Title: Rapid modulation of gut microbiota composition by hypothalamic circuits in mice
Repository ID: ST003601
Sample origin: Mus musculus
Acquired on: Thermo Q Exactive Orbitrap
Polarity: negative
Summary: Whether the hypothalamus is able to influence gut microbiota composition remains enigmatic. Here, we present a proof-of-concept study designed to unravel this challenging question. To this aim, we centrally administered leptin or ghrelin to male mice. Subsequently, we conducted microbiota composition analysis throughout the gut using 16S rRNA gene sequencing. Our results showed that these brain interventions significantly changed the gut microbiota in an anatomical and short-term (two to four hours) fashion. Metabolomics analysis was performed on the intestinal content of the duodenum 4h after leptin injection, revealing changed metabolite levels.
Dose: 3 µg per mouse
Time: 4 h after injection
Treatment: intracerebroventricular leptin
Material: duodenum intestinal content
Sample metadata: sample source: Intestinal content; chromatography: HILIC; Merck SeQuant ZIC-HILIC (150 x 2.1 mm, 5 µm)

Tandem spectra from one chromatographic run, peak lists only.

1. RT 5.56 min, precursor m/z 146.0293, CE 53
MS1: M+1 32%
#mass | height
91.9898 | 1.000
98.8538 | 0.217
99.7561 | 0.199
61.4883 | 0.199
101.5969 | 0.199
66.8583 | 0.195
53.1999 | 0.182

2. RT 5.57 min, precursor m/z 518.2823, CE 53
#mass | height
518.2874 | 1.000
81.9536 | 0.733
91.9921 | 0.269
79.9578 | 0.200
335.0340 | 0.103
82.9614 | 0.100
471.6775 | 0.094
241.9989 | 0.091
164.9118 | 0.089
472.9628 | 0.086
61.0733 | 0.085

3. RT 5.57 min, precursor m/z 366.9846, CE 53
#mass | height
68.9958 | 1.000
91.9925 | 0.524
112.9866 | 0.467
195.0681 | 0.426
323.8714 | 0.406
292.7051 | 0.401
76.0795 | 0.332

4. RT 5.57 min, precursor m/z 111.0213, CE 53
#mass | height
91.9897 | 1.000
79.2790 | 0.550
57.7056 | 0.544
108.8470 | 0.514
74.1358 | 0.500
55.3908 | 0.463

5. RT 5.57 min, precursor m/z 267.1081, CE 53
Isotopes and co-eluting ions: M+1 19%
#mass | height
197.4070 | 1.000
201.8923 | 0.843
85.1144 | 0.834
61.3482 | 0.830
76.7264 | 0.805
89.1812 | 0.790
51.9208 | 0.746
96.1482 | 0.716
50.1769 | 0.707
55.2751 | 0.673

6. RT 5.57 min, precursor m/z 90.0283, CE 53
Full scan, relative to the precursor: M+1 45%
#mass | height
81.8672 | 1.000
85.9334 | 0.844
53.0573 | 0.763

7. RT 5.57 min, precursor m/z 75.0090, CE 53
#mass | height
75.0094 | 1.000
63.1399 | 0.356
56.5688 | 0.350
59.1321 | 0.317

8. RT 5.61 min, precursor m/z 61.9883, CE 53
#mass | height
61.9883 | 1.000

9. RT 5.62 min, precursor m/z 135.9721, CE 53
#mass | height
135.9724 | 1.000
91.9932 | 0.275
55.0110 | 0.242
76.4188 | 0.226
56.4342 | 0.193
50.6851 | 0.190
53.1800 | 0.189

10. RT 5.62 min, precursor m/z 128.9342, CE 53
#mass | height
84.9435 | 1.000
91.9906 | 0.376
126.8727 | 0.347
84.0136 | 0.328

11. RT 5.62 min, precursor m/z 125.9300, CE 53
#mass | height
125.9306 | 1.000
91.9899 | 0.592
75.9795 | 0.470
69.9949 | 0.442

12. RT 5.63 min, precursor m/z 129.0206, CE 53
#mass | height
84.9435 | 1.000
122.7064 | 0.611
98.4496 | 0.593
115.4266 | 0.574
82.1063 | 0.569
70.7335 | 0.548
62.9361 | 0.543
56.5134 | 0.529
